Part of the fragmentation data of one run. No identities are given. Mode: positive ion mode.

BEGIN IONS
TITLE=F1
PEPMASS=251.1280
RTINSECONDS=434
79.053 24
92.057 17
120.012 16
128.143 15
147.089 34
151.004 22
152.069 27
177.135 19
181.098 17
182.086 17
208.110 44
222.122 51
224.196 16
236.144 100
END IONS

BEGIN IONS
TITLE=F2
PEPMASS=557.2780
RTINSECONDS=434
81.075 60
195.105 41
221.083 54
231.122 52
300.847 44
366.109 75
372.181 61
380.299 37
412.771 100
414.007 49
427.225 72
439.205 37
528.281 51
548.287 38
END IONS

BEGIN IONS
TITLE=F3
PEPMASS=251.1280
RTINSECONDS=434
105.070 43
131.086 26
156.093 55
158.096 21
170.039 19
183.124 30
191.167 23
194.105 26
222.124 27
222.136 19
223.128 20
236.140 100
237.072 44
237.139 30
END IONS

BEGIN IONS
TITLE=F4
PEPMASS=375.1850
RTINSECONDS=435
88.079 37
97.058 31
163.080 51
187.118 63
189.153 32
249.109 36
249.141 35
252.006 100
252.126 47
270.152 64
294.260 75
335.127 38
335.159 38
357.200 42
END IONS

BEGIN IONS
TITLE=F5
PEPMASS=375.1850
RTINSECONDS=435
136.944 91
159.125 40
173.059 38
210.109 42
215.135 39
221.083 65
230.122 39
237.114 43
249.082 81
253.118 40
265.153 39
315.240 100
329.171 74
357.206 42
END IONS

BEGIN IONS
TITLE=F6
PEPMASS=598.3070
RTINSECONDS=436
89.061 17
215.092 13
261.081 14
299.127 100
299.144 19
300.136 14
309.201 13
343.158 33
415.712 14
495.163 13
530.242 21
569.127 15
587.595 20
598.299 37
END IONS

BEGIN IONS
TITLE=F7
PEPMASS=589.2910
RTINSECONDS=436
89.066 41
193.064 83
211.154 44
254.122 44
295.209 79
298.207 45
334.167 58
363.178 53
425.702 69
484.247 47
496.219 74
528.255 100
533.238 74
545.281 58
END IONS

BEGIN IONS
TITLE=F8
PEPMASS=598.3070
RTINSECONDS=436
157.063 36
189.103 25
195.129 41
242.110 36
265.158 24
267.217 33
299.124 100
299.144 38
309.138 26
325.225 26
351.202 30
372.263 25
438.333 30
581.314 29
END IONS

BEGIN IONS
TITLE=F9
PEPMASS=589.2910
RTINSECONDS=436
112.116 20
149.072 22
203.096 42
240.062 20
296.057 20
320.163 44
360.244 21
363.147 35
399.205 53
547.311 27
548.281 32
561.217 32
578.582 35
589.282 100
END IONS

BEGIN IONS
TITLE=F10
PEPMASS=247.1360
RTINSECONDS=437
110.030 30
122.958 15
124.087 100
125.093 13
129.079 33
136.077 13
146.110 28
150.051 31
159.076 12
159.126 13
162.129 18
195.083 16
232.113 23
233.117 59
END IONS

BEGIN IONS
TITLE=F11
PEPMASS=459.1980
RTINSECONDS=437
173.080 48
215.092 29
225.197 26
227.120 30
231.050 25
245.071 22
343.138 98
357.151 100
389.176 27
403.158 60
404.171 41
415.231 21
442.260 24
442.318 24
END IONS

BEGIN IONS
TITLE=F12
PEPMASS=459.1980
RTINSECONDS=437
151.061 19
201.056 21
215.095 31
234.123 22
249.117 39
301.180 19
318.063 19
331.226 33
343.140 100
357.154 26
357.163 74
403.156 46
403.174 27
424.227 21
END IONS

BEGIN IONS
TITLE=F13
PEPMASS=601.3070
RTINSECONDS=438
146.098 10
296.878 6
300.130 6
311.112 7
323.182 10
414.819 10
474.261 9
474.291 8
525.720 13
535.296 7
555.328 7
572.299 8
596.206 7
601.311 100
END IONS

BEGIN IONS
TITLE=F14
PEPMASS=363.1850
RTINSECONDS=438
128.110 47
135.081 48
147.083 47
147.126 58
161.104 83
181.105 57
189.083 48
190.132 70
235.045 85
277.166 47
291.125 73
305.135 50
305.169 100
322.222 57
END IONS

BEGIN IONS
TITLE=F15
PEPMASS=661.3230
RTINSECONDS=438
207.068 39
269.204 33
307.175 50
318.183 32
320.238 51
333.130 37
386.948 35
390.478 63
490.910 39
494.262 39
501.349 100
540.139 40
554.262 50
566.694 41
END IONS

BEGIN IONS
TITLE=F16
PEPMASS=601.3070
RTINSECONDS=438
95.059 62
161.100 38
281.185 34
309.228 36
313.066 39
320.145 34
341.268 100
352.792 43
416.272 34
428.245 38
519.111 45
530.269 36
559.351 39
596.063 37
END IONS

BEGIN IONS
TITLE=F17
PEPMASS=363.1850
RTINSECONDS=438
89.062 38
128.064 46
160.125 38
163.107 45
180.175 66
194.021 89
228.068 45
235.054 62
245.102 42
275.181 100
282.873 40
332.189 55
346.207 46
351.181 75
END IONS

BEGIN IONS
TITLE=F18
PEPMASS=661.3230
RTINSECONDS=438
217.079 43
331.184 52
413.113 99
487.147 94
537.142 100
563.024 93
567.257 57
576.219 52
576.983 66
589.326 45
590.215 46
601.219 45
621.254 46
653.795 58
END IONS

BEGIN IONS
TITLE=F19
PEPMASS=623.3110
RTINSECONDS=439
168.015 92
246.207 70
358.185 100
367.139 74
424.193 68
441.177 64
504.265 60
520.634 70
524.155 92
533.875 60
582.306 68
601.806 77
605.283 66
614.827 77
END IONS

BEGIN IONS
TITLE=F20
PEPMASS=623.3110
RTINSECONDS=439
117.052 63
133.087 58
187.093 84
298.165 88
330.769 63
355.225 81
490.313 63
520.366 81
537.157 68
540.314 86
582.757 100
594.828 65
605.308 70
615.294 61
END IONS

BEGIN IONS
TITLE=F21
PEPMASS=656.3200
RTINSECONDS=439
99.045 32
197.080 48
207.076 35
294.162 47
301.081 34
373.141 34
387.173 27
419.701 100
442.285 48
456.125 28
460.162 40
531.464 60
609.345 35
613.430 27
END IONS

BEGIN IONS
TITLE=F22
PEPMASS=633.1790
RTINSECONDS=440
79.057 43
138.092 45
199.147 55
266.176 38
334.136 49
365.121 100
393.190 86
401.221 42
424.783 51
461.255 41
474.122 41
513.137 51
597.326 70
616.334 85
END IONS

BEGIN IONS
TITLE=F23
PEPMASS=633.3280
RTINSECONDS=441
246.935 82
257.148 91
337.142 61
384.184 64
440.316 66
464.265 82
480.240 100
486.231 59
505.315 75
506.321 86
546.339 64
553.303 66
593.103 91
600.795 64
END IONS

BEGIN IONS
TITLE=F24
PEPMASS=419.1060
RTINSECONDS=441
79.058 49
195.093 76
210.150 39
222.095 49
230.124 44
237.041 74
298.155 52
332.071 39
334.222 38
343.235 39
345.236 39
375.216 67
376.219 35
379.161 100
END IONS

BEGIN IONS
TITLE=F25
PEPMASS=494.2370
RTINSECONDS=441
123.101 77
207.068 51
220.190 29
236.139 31
265.101 37
294.288 43
296.128 32
364.186 32
412.134 35
413.047 45
433.292 35
435.193 29
435.277 35
437.138 100
END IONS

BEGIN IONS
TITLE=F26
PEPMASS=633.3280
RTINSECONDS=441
133.092 5
185.072 5
272.056 5
320.071 6
350.217 7
385.674 11
410.161 6
434.732 7
463.222 10
464.169 5
519.284 14
555.256 7
583.296 6
633.333 100
END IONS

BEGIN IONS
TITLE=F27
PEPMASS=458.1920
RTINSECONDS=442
233.154 100
234.159 13
296.161 3
363.168 3
377.134 15
417.163 3
END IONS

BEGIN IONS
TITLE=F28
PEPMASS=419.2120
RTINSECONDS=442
127.094 43
149.030 65
177.089 46
184.084 54
191.110 48
220.059 48
222.158 100
236.138 43
296.073 48
337.162 69
350.148 58
381.222 57
401.221 51
402.237 47
END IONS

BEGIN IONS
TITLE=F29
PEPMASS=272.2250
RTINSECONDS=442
104.065 83
104.072 46
146.094 100
146.107 65
158.107 88
160.120 46
161.101 99
174.061 52
175.135 39
183.089 52
187.163 93
215.183 51
245.100 54
257.219 55
END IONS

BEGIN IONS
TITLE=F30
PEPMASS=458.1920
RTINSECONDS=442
128.123 4
140.089 5
182.061 4
233.156 100
234.161 9
267.251 3
311.283 4
349.149 5
377.125 3
377.140 14
458.192 3
END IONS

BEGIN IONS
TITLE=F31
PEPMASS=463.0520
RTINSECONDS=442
126.065 33
155.008 31
217.121 61
225.083 49
265.102 41
277.240 36
279.110 41
283.172 41
301.140 100
333.142 36
345.353 36
352.097 95
361.162 49
364.072 30
END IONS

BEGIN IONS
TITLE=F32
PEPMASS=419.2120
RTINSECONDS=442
141.058 23
145.079 24
175.122 34
182.074 25
206.040 35
227.175 23
252.077 42
323.243 25
327.283 31
331.180 45
331.239 33
333.130 29
357.244 42
419.208 100
END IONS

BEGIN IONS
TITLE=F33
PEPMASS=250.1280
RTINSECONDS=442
105.077 3
207.108 5
221.120 14
222.132 38
223.130 4
223.142 4
234.109 4
234.124 9
235.137 100
236.128 3
236.145 13
END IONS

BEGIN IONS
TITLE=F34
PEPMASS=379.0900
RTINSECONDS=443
77.042 8
115.057 5
121.030 72
122.035 6
141.073 21
142.084 4
197.061 64
198.061 7
198.073 5
241.051 100
242.055 7
247.127 4
273.192 5
305.114 4
END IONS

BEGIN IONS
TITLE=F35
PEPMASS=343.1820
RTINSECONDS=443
83.087 24
95.088 19
105.073 26
171.872 26
211.073 23
229.010 66
241.168 28
277.144 26
298.169 20
298.213 24
299.230 38
323.019 29
326.246 20
343.187 100
END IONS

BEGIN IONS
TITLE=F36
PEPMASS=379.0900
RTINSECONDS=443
77.039 4
93.080 5
112.090 6
121.028 75
123.092 8
141.073 11
179.055 7
197.062 63
198.061 10
241.050 100
242.053 11
242.065 8
333.118 7
335.201 7
END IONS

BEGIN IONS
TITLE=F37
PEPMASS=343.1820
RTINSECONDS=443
81.054 80
105.036 48
107.090 64
111.049 41
134.042 39
168.113 100
193.052 45
242.098 56
277.226 43
286.108 51
290.197 45
302.232 43
325.229 80
326.221 53
END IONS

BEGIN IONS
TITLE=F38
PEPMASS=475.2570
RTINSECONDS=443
150.019 12
187.110 14
189.057 19
207.062 24
207.171 13
265.104 20
319.166 16
376.101 18
376.257 14
389.184 16
394.094 22
394.131 13
431.105 13
475.253 100
END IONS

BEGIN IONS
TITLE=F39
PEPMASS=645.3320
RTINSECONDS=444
140.072 4
171.098 4
259.137 4
297.047 4
325.829 4
357.871 5
367.205 8
406.919 5
435.187 6
469.213 5
496.277 6
546.391 4
609.331 6
645.340 100
END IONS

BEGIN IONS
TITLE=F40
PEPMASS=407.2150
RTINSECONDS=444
109.099 59
138.124 73
159.059 78
165.043 80
185.127 84
253.079 65
266.182 86
270.162 88
317.666 63
319.242 94
322.248 94
347.233 100
367.202 80
389.128 86
END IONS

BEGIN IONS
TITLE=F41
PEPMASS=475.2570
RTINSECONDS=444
117.078 9
181.043 8
205.148 8
208.069 8
239.119 13
265.111 21
272.046 7
302.145 11
305.204 15
337.208 14
394.259 10
435.197 8
457.243 14
475.251 100
END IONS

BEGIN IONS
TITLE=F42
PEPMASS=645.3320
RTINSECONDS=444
149.098 61
261.230 59
333.095 78
392.341 98
427.294 59
458.207 63
544.954 67
549.331 63
567.031 63
567.323 91
577.291 67
588.181 61
589.220 72
629.234 100
END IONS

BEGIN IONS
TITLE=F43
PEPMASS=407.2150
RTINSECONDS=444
149.022 100
234.153 58
241.182 61
250.193 81
303.139 69
319.216 96
326.159 67
348.138 80
349.122 67
367.162 64
367.175 70
368.173 83
389.196 86
389.229 61
END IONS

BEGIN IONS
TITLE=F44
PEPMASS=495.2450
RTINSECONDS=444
99.047 20
199.144 20
207.063 15
207.073 45
265.101 15
325.751 27
360.290 23
379.088 14
379.099 23
414.265 15
437.123 17
437.144 100
438.148 25
452.286 17
END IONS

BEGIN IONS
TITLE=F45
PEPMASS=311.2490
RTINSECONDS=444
70.064 100
70.070 97
107.090 30
112.093 93
114.111 27
116.070 28
122.107 32
163.051 30
163.150 34
227.032 29
227.040 27
271.086 39
282.222 34
294.194 30
END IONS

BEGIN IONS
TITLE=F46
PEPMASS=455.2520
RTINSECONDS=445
95.091 14
109.103 13
233.152 14
248.089 21
279.199 14
286.158 15
367.273 21
371.258 30
374.232 13
383.260 27
384.263 12
409.269 100
409.288 70
410.278 20
END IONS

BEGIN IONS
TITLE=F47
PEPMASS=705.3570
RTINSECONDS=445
172.083 60
219.084 55
229.123 44
232.134 100
404.348 45
441.233 45
481.679 64
543.719 63
543.958 52
547.167 44
589.474 73
590.221 53
606.186 61
620.316 53
END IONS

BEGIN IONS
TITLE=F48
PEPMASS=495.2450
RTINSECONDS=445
55.056 14
83.090 9
207.068 14
266.110 8
325.262 8
394.442 18
402.176 8
415.165 13
416.289 10
437.147 100
437.302 12
438.160 10
454.236 9
478.196 10
END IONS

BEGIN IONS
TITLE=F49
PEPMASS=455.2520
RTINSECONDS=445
199.153 13
245.151 19
251.167 23
377.216 15
381.297 17
383.247 19
383.269 37
409.271 100
409.289 43
410.279 15
411.267 15
412.296 23
427.273 14
437.252 13
END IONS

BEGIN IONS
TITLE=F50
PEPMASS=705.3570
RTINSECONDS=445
89.060 7
160.080 6
186.185 4
348.204 5
349.143 4
369.999 4
426.209 6
445.130 5
460.260 3
485.220 4
523.272 3
664.959 5
684.215 3
705.368 100
END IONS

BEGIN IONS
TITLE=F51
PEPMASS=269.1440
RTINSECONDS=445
107.086 64
109.101 100
111.050 30
121.105 91
123.120 42
131.087 65
135.082 54
137.097 44
163.147 30
213.149 47
226.157 31
227.163 44
241.168 38
252.177 42
END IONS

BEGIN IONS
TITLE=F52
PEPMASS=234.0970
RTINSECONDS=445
91.053 30
94.070 16
105.069 17
107.060 16
159.069 34
165.071 17
178.069 30
178.085 17
188.127 49
192.084 52
206.100 100
206.107 37
218.099 31
219.106 35
END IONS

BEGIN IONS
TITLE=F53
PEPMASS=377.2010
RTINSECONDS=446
181.096 31
207.131 25
216.098 20
219.195 20
235.188 40
263.164 40
263.186 20
291.133 23
292.257 24
301.223 21
319.190 27
336.167 24
339.296 27
377.197 100
END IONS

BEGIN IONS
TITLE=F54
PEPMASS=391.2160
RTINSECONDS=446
159.129 57
163.075 41
223.100 47
246.152 41
264.162 58
291.144 42
312.279 37
327.235 43
331.185 69
333.161 40
333.200 70
350.208 68
373.202 51
377.338 100
END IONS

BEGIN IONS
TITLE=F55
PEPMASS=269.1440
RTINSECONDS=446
83.087 33
95.087 82
107.083 100
107.093 36
109.103 76
121.101 64
135.087 65
137.101 36
137.131 29
139.077 82
147.124 33
226.158 48
227.172 53
252.173 45
END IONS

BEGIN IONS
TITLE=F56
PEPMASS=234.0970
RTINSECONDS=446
91.056 17
92.060 10
120.080 14
121.094 18
132.089 10
153.043 9
164.087 23
179.087 9
206.100 100
207.103 13
218.097 14
220.099 21
220.114 15
232.108 10
END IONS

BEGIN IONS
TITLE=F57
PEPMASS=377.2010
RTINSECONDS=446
109.069 67
163.113 56
195.091 46
201.115 41
208.127 58
252.889 59
265.146 100
265.200 51
294.183 58
305.154 48
336.204 46
337.234 90
342.290 42
360.262 44
END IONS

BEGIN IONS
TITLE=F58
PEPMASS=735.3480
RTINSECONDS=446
261.141 2
270.257 2
371.018 2
375.195 2
453.187 2
500.231 2
520.933 2
576.134 2
579.269 2
600.999 4
609.417 1
662.359 1
694.249 1
735.356 100
END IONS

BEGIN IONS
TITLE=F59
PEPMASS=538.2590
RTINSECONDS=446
163.119 69
172.094 58
180.039 51
265.125 62
286.885 63
308.078 51
354.084 95
410.271 57
426.238 63
439.213 55
449.314 51
453.114 49
510.264 51
529.281 100
END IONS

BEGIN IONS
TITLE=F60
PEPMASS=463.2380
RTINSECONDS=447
101.123 41
115.966 61
161.058 41
201.094 47
229.116 100
261.117 73
276.160 48
283.130 58
292.105 62
305.171 52
319.118 52
319.188 52
381.132 69
423.220 55
END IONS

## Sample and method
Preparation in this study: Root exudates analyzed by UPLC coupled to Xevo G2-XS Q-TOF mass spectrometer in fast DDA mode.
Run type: pooled QC
Project: CoverCrop RootExudates LCMS/MS DDA
MassIVE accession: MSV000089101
